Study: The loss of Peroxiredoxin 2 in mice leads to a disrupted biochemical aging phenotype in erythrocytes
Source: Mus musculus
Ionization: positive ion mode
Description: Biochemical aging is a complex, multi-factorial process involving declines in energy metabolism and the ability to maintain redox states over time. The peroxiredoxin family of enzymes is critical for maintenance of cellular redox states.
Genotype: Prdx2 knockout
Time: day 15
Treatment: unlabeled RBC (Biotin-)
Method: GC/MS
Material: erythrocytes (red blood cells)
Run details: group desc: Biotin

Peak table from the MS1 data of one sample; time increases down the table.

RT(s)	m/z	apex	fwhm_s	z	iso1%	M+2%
435	119.9	7.0e4	5	-	-	-
435	146.3	9.2e4	3	-	-	-
435	213.4	7.3e4	2	-	-	-
436	112.0	7.1e4	1	-	-	-
437	76.2	7.6e4	1	-	-	-
437	65.8	6.3e4	2	-	-	-
437	58.1	1.2e5	1	-	-	-
438	374.3	8.4e4	1	1	31	-
438	373.2	1.1e5	1	-	-	-
439	191.2	9.0e4	1	-	-	-
439	74.1	1.0e5	3	-	-	-
439	206.4	8.3e4	1	-	-	-
439	115.2	6.8e4	1	-	-	-
439	58.1	6.7e4	2	-	-	-
440	269.2	1.2e5	1	-	-	-
440	255.2	9.9e4	2	-	-	-
440	66.1	7.8e4	2	-	-	-
440	270.1	9.2e4	1	1	20	-
440	268.7	7.3e4	1	-	-	-
441	76.0	8.5e4	5	-	-	-
442	86.2	1.2e5	2	-	-	-
442	181.0	7.9e4	1	1	9	-
442	146.3	8.0e4	2	-	-	-
442	75.9	9.0e4	1	-	-	-
442	192.2	6.4e4	1	-	-	-
444	244.2	9.1e4	1	1	27	18
444	146.0	6.4e4	3	-	-	-
445	96.1	9.1e4	2	-	-	-
445	125.4	1.9e5	2	-	-	-
445	56.1	1.3e5	1	-	-	-
445	74.3	1.0e5	2	-	-	-
445	55.1	6.9e4	1	-	-	-
446	208.1	1.1e5	7	-	-	-
446	281.4	7.9e4	2	-	-	-
447	248.2	7.1e4	1	-	-	-
448	174.0	1.1e5	1	-	-	-
448	133.1	8.8e4	2	-	-	-
448	146.6	1.6e5	2	-	-	-
449	191.2	7.2e4	1	-	-	-
449	70.9	7.4e4	2	-	-	-
